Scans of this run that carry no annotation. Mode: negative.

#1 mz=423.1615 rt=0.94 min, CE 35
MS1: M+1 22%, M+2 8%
m_z <- c(183.012, 325.184, 326.187, 339.199)
I <- c(158, 999, 93, 334)

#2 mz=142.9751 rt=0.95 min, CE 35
m_z <- c(59.013)
I <- c(999)

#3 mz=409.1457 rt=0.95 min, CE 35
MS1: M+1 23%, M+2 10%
m_z <- c(183.012, 311.168, 312.171, 325.184, 326.187)
I <- c(176, 999, 89, 600, 51)

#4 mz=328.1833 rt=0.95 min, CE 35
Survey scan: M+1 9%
m_z <- c(87.008, 104.134, 136.972, 183.011, 184.014, 185.006, 185.016, 186.010, 187.018, 328.182)
I <- c(23, 24, 21, 22, 30, 253, 67, 208, 41, 999)

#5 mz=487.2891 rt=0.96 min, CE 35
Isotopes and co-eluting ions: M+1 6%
m_z <- c(61.072, 62.963, 72.993, 103.956, 297.900, 323.835, 339.199, 436.003, 471.259, 487.288)
I <- c(8, 14, 9, 9, 8, 9, 19, 9, 16, 999)

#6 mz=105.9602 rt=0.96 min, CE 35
m_z <- c(51.067, 59.013, 69.862, 70.848, 95.148, 105.960)
I <- c(80, 999, 73, 70, 66, 148)

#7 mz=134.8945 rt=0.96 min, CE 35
m_z <- c(59.013, 99.925, 134.894)
I <- c(53, 450, 999)

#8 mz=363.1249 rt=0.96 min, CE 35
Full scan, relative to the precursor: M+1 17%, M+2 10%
m_z <- c(96.960, 150.005, 253.267, 265.148, 309.371, 317.772)
I <- c(478, 58, 41, 999, 42, 40)

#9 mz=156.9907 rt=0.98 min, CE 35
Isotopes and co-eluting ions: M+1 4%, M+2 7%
m_z <- c(59.013)
I <- c(999)

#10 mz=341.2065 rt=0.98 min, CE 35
m_z <- c(183.012, 184.015, 185.008, 185.016, 186.015, 199.023, 265.148)
I <- c(260, 257, 999, 146, 119, 53, 62)

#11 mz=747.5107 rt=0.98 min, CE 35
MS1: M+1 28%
m_z <- c(78.959, 152.995, 253.217, 254.220, 255.222, 255.233, 281.248, 282.251, 283.264, 747.511)
I <- c(88, 179, 999, 549, 102, 172, 724, 253, 104, 710)

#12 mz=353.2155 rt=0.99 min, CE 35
m_z <- c(59.013, 62.968, 79.957, 96.960, 145.867, 183.012, 227.027, 254.009, 262.102, 353.216)
I <- c(118, 77, 111, 698, 74, 369, 73, 63, 65, 999)

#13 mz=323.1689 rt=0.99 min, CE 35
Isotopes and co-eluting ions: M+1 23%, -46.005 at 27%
m_z <- c(68.999, 80.965, 83.916, 96.960, 183.012, 210.034, 279.269, 323.168)
I <- c(45, 39, 41, 56, 68, 55, 156, 999)

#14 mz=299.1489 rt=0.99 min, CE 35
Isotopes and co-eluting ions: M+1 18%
m_z <- c(72.991, 125.911, 157.849, 183.012, 184.015, 185.008, 185.016, 186.015, 253.217, 299.146)
I <- c(88, 91, 101, 167, 96, 718, 167, 114, 107, 999)

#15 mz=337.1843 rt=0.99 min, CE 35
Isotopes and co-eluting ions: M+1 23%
m_z <- c(55.892, 62.953, 96.959, 149.983, 149.991, 150.016, 150.023, 183.012, 293.285, 337.184)
I <- c(61, 69, 229, 72, 100, 65, 59, 146, 98, 999)

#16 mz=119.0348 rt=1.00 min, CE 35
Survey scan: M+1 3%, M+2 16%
m_z <- c(59.014)
I <- c(999)

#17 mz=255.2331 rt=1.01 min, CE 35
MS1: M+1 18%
m_z <- c(255.233)
I <- c(999)

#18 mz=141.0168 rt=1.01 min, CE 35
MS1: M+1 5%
m_z <- c(59.013)
I <- c(999)

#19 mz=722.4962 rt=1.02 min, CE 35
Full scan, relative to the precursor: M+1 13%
m_z <- c(78.959, 152.995, 154.999, 253.217, 254.220, 255.221, 255.235, 256.237, 257.239, 722.495)
I <- c(135, 127, 42, 809, 999, 421, 153, 340, 242, 885)

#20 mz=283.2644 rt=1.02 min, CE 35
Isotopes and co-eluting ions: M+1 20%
m_z <- c(283.264)
I <- c(999)

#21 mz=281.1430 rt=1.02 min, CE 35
m_z <- c(96.960, 281.143)
I <- c(999, 813)

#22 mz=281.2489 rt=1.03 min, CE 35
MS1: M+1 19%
m_z <- c(281.248)
I <- c(999)

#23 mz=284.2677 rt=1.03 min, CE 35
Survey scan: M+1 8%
m_z <- c(283.264, 284.267)
I <- c(157, 999)

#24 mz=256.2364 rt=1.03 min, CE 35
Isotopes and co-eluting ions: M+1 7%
m_z <- c(255.233, 256.236)
I <- c(95, 999)

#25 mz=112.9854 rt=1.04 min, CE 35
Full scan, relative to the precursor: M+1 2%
m_z <- c(68.995)
I <- c(999)

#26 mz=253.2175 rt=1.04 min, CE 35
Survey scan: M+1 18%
m_z <- c(253.217)
I <- c(999)

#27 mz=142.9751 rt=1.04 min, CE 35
m_z <- c(59.013)
I <- c(999)

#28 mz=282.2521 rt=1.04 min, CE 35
m_z <- c(281.248, 282.252)
I <- c(118, 999)

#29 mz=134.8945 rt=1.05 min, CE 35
m_z <- c(59.013, 99.925, 107.050, 134.894)
I <- c(39, 402, 40, 999)

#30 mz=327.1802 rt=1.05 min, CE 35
m_z <- c(227.201, 253.217, 281.248, 283.264)
I <- c(72, 53, 999, 58)

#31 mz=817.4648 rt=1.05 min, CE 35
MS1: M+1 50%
m_z <- c(61.988, 119.859, 149.974, 150.009, 152.994, 253.217, 254.220, 255.232, 719.485, 728.965)
I <- c(105, 63, 68, 85, 72, 999, 113, 425, 439, 81)

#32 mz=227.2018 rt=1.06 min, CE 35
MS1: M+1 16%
m_z <- c(227.201)
I <- c(999)

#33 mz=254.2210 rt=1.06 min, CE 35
m_z <- c(253.217, 254.220)
I <- c(161, 999)

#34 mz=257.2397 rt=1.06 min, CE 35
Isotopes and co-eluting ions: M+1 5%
m_z <- c(256.236, 257.239)
I <- c(213, 999)

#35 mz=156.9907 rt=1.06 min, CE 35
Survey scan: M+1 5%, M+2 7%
m_z <- c(59.013)
I <- c(999)

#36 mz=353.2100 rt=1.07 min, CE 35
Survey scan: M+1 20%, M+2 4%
m_z <- c(59.013, 255.233, 256.236)
I <- c(115, 999, 62)

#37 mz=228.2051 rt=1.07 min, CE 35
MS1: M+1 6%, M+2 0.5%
m_z <- c(227.201, 228.205)
I <- c(107, 999)

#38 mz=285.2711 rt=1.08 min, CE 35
m_z <- c(59.013, 61.988, 93.022, 159.114, 223.028, 224.029, 225.185, 226.189, 227.072, 285.270)
I <- c(41, 20, 13, 13, 98, 20, 288, 29, 14, 999)

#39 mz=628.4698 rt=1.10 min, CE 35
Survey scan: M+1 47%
m_z <- c(253.217, 374.244, 375.248)
I <- c(362, 999, 60)

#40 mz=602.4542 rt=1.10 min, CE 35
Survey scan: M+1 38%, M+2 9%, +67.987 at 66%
m_z <- c(227.201, 374.244, 375.248)
I <- c(274, 999, 59)

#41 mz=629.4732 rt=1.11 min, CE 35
m_z <- c(253.217, 254.220, 255.233, 374.244, 375.248)
I <- c(146, 95, 188, 999, 373)

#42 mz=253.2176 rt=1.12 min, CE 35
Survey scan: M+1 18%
m_z <- c(253.217)
I <- c(999)

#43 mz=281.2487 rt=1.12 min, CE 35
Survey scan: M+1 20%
m_z <- c(59.013, 281.248)
I <- c(5, 999)

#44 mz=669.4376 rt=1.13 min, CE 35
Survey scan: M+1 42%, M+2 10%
m_z <- c(255.233)
I <- c(999)

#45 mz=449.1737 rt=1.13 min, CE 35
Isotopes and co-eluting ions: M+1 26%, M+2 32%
m_z <- c(57.975, 59.013, 62.964, 78.959, 80.974, 253.217, 355.167, 385.179, 388.259, 389.264)
I <- c(286, 529, 256, 999, 729, 953, 326, 578, 362, 259)

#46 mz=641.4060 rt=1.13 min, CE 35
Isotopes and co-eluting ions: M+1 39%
m_z <- c(227.201)
I <- c(999)

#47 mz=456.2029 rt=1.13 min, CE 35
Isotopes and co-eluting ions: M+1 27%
m_z <- c(80.916, 227.201, 228.205)
I <- c(74, 999, 361)

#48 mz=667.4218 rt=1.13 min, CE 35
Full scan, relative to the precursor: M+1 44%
m_z <- c(253.217)
I <- c(999)

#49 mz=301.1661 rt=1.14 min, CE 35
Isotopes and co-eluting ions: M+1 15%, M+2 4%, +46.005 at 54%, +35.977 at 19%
m_z <- c(59.013, 217.072, 223.028, 241.217, 255.233, 285.134, 301.166)
I <- c(52, 92, 44, 43, 999, 42, 102)

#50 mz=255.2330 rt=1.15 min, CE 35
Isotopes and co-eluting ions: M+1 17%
m_z <- c(255.233)
I <- c(999)

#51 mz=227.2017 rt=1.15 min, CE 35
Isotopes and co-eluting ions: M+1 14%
m_z <- c(59.013, 227.201)
I <- c(13, 999)

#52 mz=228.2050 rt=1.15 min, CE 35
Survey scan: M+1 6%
m_z <- c(59.013, 228.205)
I <- c(11, 999)

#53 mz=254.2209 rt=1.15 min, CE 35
m_z <- c(59.014, 254.220)
I <- c(82, 999)

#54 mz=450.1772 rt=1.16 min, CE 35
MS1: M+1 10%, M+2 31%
m_z <- c(61.988, 88.902, 132.111, 193.141, 198.025, 225.214, 253.217, 393.265)
I <- c(999, 637, 484, 517, 419, 521, 531, 464)

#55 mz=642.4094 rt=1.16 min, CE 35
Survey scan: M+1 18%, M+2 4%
m_z <- c(227.201, 228.205)
I <- c(999, 519)

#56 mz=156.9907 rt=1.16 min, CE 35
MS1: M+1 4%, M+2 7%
m_z <- c(59.014)
I <- c(999)

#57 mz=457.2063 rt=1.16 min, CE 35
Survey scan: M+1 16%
m_z <- c(59.013, 61.988, 82.954, 101.849, 167.095, 174.143, 221.857, 233.944, 283.264, 413.147)
I <- c(311, 437, 999, 222, 254, 223, 223, 212, 371, 214)

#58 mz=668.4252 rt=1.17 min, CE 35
m_z <- c(221.154, 236.105, 253.217, 254.220, 255.233, 293.176)
I <- c(46, 47, 744, 429, 999, 43)

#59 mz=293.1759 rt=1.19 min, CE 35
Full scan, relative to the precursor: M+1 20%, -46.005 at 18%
m_z <- c(61.988, 96.959, 136.089, 192.115, 193.159, 205.123, 220.146, 221.154, 236.105, 293.177)
I <- c(171, 155, 82, 87, 143, 96, 431, 999, 510, 78)

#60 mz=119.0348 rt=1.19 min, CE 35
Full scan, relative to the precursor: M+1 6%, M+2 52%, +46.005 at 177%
m_z <- c(59.014)
I <- c(999)

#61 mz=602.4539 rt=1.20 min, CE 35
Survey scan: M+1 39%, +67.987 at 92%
m_z <- c(59.013, 61.988, 73.047, 133.065, 177.055, 196.086, 205.107, 227.201, 274.165, 374.244)
I <- c(327, 389, 225, 561, 976, 242, 250, 434, 236, 999)

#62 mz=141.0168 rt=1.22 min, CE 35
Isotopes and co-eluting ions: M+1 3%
m_z <- c(59.013)
I <- c(999)

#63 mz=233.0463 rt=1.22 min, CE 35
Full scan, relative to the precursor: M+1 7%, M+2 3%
m_z <- c(59.013, 161.060)
I <- c(999, 56)

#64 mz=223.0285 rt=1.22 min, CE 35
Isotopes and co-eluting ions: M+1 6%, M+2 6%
m_z <- c(59.013, 93.947, 101.119, 223.028)
I <- c(999, 546, 524, 995)

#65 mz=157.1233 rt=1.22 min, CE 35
m_z <- c(59.013)
I <- c(999)

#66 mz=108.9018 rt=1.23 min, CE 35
m_z <- c(51.037, 51.793, 57.765, 62.868, 66.118, 75.832, 76.820, 80.530, 89.935, 90.561)
I <- c(801, 881, 945, 827, 775, 932, 776, 781, 874, 999)

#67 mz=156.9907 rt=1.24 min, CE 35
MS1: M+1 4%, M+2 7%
m_z <- c(59.014)
I <- c(999)

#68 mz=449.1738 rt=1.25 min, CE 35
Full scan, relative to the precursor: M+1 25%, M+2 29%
m_z <- c(107.930, 203.071, 230.174, 278.764, 367.258)
I <- c(906, 803, 954, 880, 999)

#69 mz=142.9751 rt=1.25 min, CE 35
m_z <- c(59.013)
I <- c(999)

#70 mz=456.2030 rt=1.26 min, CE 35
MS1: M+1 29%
m_z <- c(51.013, 56.901, 61.988, 63.037, 68.960, 71.963, 227.201, 228.205)
I <- c(321, 249, 527, 269, 347, 317, 951, 999)

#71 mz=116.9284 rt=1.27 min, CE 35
m_z <- c(59.013, 96.108, 99.925, 116.928)
I <- c(289, 67, 999, 629)

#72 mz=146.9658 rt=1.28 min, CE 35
m_z <- c(61.988, 65.999, 92.126, 95.129, 99.008)
I <- c(999, 92, 88, 88, 849)

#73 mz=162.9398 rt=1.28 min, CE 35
m_z <- c(61.988, 91.055, 150.938)
I <- c(999, 315, 70)

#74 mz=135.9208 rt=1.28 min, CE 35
m_z <- c(61.988, 100.926, 107.050, 118.090, 126.965)
I <- c(999, 144, 128, 109, 103)

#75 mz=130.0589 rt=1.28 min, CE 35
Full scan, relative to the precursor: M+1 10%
m_z <- c(56.716, 57.764, 58.839, 67.439, 83.856, 88.966, 112.518, 120.087, 124.663)
I <- c(763, 861, 778, 837, 936, 847, 799, 999, 884)

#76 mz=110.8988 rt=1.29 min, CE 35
m_z <- c(54.598, 60.258, 66.138, 69.012, 88.109, 89.890, 97.586)
I <- c(889, 890, 760, 999, 817, 775, 898)

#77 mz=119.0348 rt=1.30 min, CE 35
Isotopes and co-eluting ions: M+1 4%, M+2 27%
m_z <- c(59.014)
I <- c(999)

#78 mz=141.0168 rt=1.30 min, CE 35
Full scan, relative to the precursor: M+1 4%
m_z <- c(59.013)
I <- c(999)

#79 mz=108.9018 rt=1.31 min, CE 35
m_z <- c(66.861, 68.920, 69.405, 70.093, 91.933, 92.342, 94.419)
I <- c(885, 941, 788, 868, 999, 843, 819)

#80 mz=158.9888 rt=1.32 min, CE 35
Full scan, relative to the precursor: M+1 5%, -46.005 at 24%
m_z <- c(59.013, 61.018)
I <- c(999, 48)

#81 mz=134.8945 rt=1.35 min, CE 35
m_z <- c(79.067, 99.925, 107.050, 134.894)
I <- c(289, 385, 380, 999)

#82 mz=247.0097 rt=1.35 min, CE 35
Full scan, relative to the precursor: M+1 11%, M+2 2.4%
m_z <- c(59.013, 87.045, 113.024, 116.983, 141.019, 149.984, 149.999, 150.006, 175.076, 176.084)
I <- c(593, 999, 657, 498, 531, 425, 652, 404, 772, 729)

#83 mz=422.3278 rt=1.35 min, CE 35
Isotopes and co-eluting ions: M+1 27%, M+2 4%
m_z <- c(59.014, 225.186)
I <- c(999, 63)

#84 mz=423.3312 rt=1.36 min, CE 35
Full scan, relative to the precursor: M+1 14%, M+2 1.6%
m_z <- c(59.013, 60.017)
I <- c(999, 81)

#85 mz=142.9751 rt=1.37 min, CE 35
m_z <- c(59.013, 80.916)
I <- c(999, 109)

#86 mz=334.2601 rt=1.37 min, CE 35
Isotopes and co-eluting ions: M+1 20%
m_z <- c(92.069, 94.078, 108.901, 118.014, 152.888, 165.177, 182.897, 319.362)
I <- c(669, 694, 999, 726, 696, 816, 773, 781)

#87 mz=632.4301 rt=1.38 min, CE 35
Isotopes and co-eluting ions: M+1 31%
m_z <- c(134.873, 149.977, 149.984, 149.999, 199.170, 225.185, 227.201, 253.217, 267.853, 632.429)
I <- c(81, 85, 86, 96, 623, 568, 408, 999, 76, 342)

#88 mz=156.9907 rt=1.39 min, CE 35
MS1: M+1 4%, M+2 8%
m_z <- c(59.014)
I <- c(999)

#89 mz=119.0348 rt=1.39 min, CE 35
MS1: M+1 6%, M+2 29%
m_z <- c(59.014)
I <- c(999)

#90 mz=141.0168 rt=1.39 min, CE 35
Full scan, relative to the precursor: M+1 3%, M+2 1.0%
m_z <- c(59.014, 78.919)
I <- c(999, 145)

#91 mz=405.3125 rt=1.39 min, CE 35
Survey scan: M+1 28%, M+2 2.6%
m_z <- c(59.013, 61.988, 79.881, 84.025, 95.970, 101.030, 115.880, 251.270, 271.920, 285.956)
I <- c(999, 829, 420, 427, 428, 446, 441, 611, 434, 466)

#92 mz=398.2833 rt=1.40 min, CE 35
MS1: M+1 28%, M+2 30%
m_z <- c(59.014, 66.918, 120.123, 126.103, 186.116, 207.166, 262.275, 312.104, 338.245, 353.381)
I <- c(999, 100, 93, 99, 91, 89, 90, 95, 714, 81)

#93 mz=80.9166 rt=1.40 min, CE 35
m_z <- c(51.214, 53.455, 65.935, 75.506, 76.016, 76.848, 80.916)
I <- c(52, 53, 67, 55, 57, 54, 999)

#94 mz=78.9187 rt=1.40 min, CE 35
m_z <- c(60.181, 75.659, 76.064, 77.137, 78.918)
I <- c(51, 48, 50, 51, 999)

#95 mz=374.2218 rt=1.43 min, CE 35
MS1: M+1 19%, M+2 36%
m_z <- c(59.013, 78.918, 94.925, 97.119, 108.901, 124.995, 131.036, 374.221)
I <- c(596, 999, 427, 363, 467, 378, 330, 435)

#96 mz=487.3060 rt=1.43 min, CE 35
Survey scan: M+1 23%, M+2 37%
m_z <- c(65.900, 86.083, 108.902, 182.151, 234.122, 241.093, 244.733, 264.704, 284.272, 487.305)
I <- c(71, 81, 136, 73, 80, 76, 73, 73, 83, 999)

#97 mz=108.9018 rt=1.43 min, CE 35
m_z <- c(53.113, 55.347, 55.403, 56.659, 57.651, 83.947, 93.468, 94.667, 96.001)
I <- c(980, 973, 952, 995, 981, 960, 889, 999, 953)

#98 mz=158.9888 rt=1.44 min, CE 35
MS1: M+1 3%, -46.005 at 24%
m_z <- c(59.013, 61.018)
I <- c(999, 59)

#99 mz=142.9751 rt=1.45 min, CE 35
m_z <- c(59.013, 80.916)
I <- c(999, 189)

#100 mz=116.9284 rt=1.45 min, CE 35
m_z <- c(59.013, 71.047, 78.071, 94.042, 99.925, 103.024, 109.974, 116.928)
I <- c(168, 57, 61, 49, 999, 47, 63, 779)

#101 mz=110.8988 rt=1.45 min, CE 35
m_z <- c(51.927, 58.678, 60.192, 69.522, 73.865, 87.477, 90.756)
I <- c(943, 999, 880, 951, 953, 951, 981)

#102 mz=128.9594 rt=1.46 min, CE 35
m_z <- c(50.896, 52.183, 55.130, 60.302, 61.030, 81.259, 84.916, 88.193, 89.289, 93.179)
I <- c(881, 775, 826, 917, 831, 758, 815, 836, 999, 859)

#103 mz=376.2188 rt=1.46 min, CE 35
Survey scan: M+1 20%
m_z <- c(59.013, 78.919, 80.916, 108.901, 110.899, 154.848, 222.021, 332.059, 359.020, 370.058)
I <- c(105, 999, 232, 130, 153, 113, 96, 93, 81, 83)

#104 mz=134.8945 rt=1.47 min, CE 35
m_z <- c(59.013, 63.006, 99.925, 107.036, 107.050, 134.894)
I <- c(229, 99, 325, 172, 140, 999)

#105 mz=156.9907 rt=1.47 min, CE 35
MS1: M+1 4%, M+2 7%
m_z <- c(59.014)
I <- c(999)

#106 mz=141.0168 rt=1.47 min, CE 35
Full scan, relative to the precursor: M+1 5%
m_z <- c(59.013, 78.919)
I <- c(999, 129)

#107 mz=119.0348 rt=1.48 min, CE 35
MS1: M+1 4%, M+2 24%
m_z <- c(59.014)
I <- c(999)

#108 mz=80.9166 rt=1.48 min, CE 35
m_z <- c(55.614, 59.702, 64.995, 65.834, 66.092, 68.765, 69.287, 80.916)
I <- c(59, 77, 61, 58, 64, 66, 52, 999)

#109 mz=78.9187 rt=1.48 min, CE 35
m_z <- c(51.108, 63.308, 78.918)
I <- c(59, 76, 999)

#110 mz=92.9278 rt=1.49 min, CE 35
m_z <- c(54.659, 59.013, 65.014, 83.761)
I <- c(422, 648, 999, 487)

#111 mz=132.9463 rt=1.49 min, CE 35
m_z <- c(51.047, 55.199, 59.013, 63.165, 63.282, 66.624, 83.807, 84.167, 92.781)
I <- c(210, 222, 999, 231, 197, 199, 192, 196, 200)

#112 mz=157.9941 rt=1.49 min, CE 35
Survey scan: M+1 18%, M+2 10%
m_z <- c(59.013, 60.017)
I <- c(999, 305)

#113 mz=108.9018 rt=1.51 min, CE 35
m_z <- c(74.932, 90.128, 104.029)
I <- c(999, 822, 827)

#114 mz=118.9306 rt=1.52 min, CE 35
m_z <- c(59.014)
I <- c(999)

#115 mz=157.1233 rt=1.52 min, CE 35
m_z <- c(59.014)
I <- c(999)

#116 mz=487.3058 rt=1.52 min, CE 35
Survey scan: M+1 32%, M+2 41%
m_z <- c(54.923, 72.037, 92.927, 108.901, 110.899, 118.979, 411.901, 434.159, 487.304)
I <- c(179, 160, 191, 657, 472, 171, 170, 184, 999)

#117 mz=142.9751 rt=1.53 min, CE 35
m_z <- c(59.014, 80.916)
I <- c(999, 208)

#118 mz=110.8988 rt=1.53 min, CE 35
m_z <- c(50.156, 54.166, 63.847, 69.518, 70.025, 84.990)
I <- c(723, 798, 731, 999, 721, 764)

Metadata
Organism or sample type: Vibrio cholerae
Instrument: Thermo Fusion Orbitrap
Strain: N16961 background
Material: bacterial cells
Method: hilic neg
This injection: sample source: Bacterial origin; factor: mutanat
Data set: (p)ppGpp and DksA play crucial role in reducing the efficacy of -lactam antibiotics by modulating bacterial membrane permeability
